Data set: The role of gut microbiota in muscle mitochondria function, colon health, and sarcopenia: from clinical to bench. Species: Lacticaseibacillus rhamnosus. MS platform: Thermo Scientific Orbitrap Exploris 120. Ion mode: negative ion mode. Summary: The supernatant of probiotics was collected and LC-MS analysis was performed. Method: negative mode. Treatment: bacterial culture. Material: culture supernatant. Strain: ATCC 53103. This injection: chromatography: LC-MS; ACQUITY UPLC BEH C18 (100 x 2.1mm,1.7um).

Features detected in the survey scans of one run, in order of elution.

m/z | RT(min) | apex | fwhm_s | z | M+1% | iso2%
203.0 | 3.71 | 4.1e5 | 3 | - | - | -
261.1 | 3.71 | 3.5e5 | 3 | - | - | -
405.7 | 3.71 | 3.2e5 | 3 | - | - | -
139.0 | 3.71 | 3.1e5 | 3 | - | - | -
269.0 | 3.71 | 1.9e5 | 3 | - | - | -
355.2 | 3.71 | 1.9e5 | 4 | - | - | -
442.7 | 3.71 | 1.3e5 | 3 | - | - | -
651.3 | 3.71 | 1.2e5 | 3 | - | - | -
642.3 | 3.71 | 1.2e5 | 3 | - | - | -
843.4 | 3.71 | 1.1e5 | 3 | 1 | 52 | -
108.1 | 3.71 | 1.1e5 | 6 | - | - | -
399.2 | 3.71 | 1.1e5 | 4 | - | - | -
726.3 | 3.71 | 5.4e4 | 3 | - | - | -
568.3 | 3.73 | 9.8e5 | 3 | 1 | 25 | -
489.2 | 3.73 | 8.6e5 | 4 | 1 | 21 | -
659.3 | 3.73 | 2.4e5 | 3 | 1 | 42 | -
169.0 | 3.73 | 1.8e5 | 3 | - | - | -
427.2 | 3.73 | 1.8e5 | 4 | - | - | -
704.8 | 3.73 | 1.8e5 | 3 | - | - | -
585.3 | 3.73 | 1.1e5 | 6 | - | - | -
705.3 | 3.73 | 1.1e5 | 3 | - | - | -
822.4 | 3.73 | 1.1e5 | 3 | - | - | -
416.1 | 3.73 | 7.4e4 | 5 | - | - | -
695.3 | 3.73 | 6.0e4 | 8 | - | - | -
278.1 | 3.74 | 1.0e6 | 3 | 1 | 12 | -
386.2 | 3.74 | 9.7e5 | 3 | - | - | -
517.2 | 3.74 | 7.3e5 | 4 | 1 | 18 | -
599.3 | 3.74 | 6.1e5 | 5 | - | - | -
407.2 | 3.74 | 3.8e5 | 5 | - | - | -
636.8 | 3.74 | 2.4e5 | 4 | 1 | 21 | -
611.1 | 3.74 | 1.8e5 | 3 | - | - | -
182.0 | 3.74 | 1.6e5 | 3 | - | - | -
822.9 | 3.74 | 1.5e5 | 3 | - | - | -
1143.5 | 3.74 | 1.2e5 | 3 | - | - | -
559.8 | 3.74 | 6.9e4 | 3 | - | - | -
598.8 | 3.75 | 9.4e5 | 5 | 1 | 24 | -
426.2 | 3.75 | 2.9e5 | 3 | - | - | -
637.3 | 3.75 | 1.9e5 | 3 | 1 | 35 | -
501.3 | 3.75 | 1.8e5 | 3 | 1 | 29 | -
443.7 | 3.75 | 8.4e4 | 3 | - | - | -
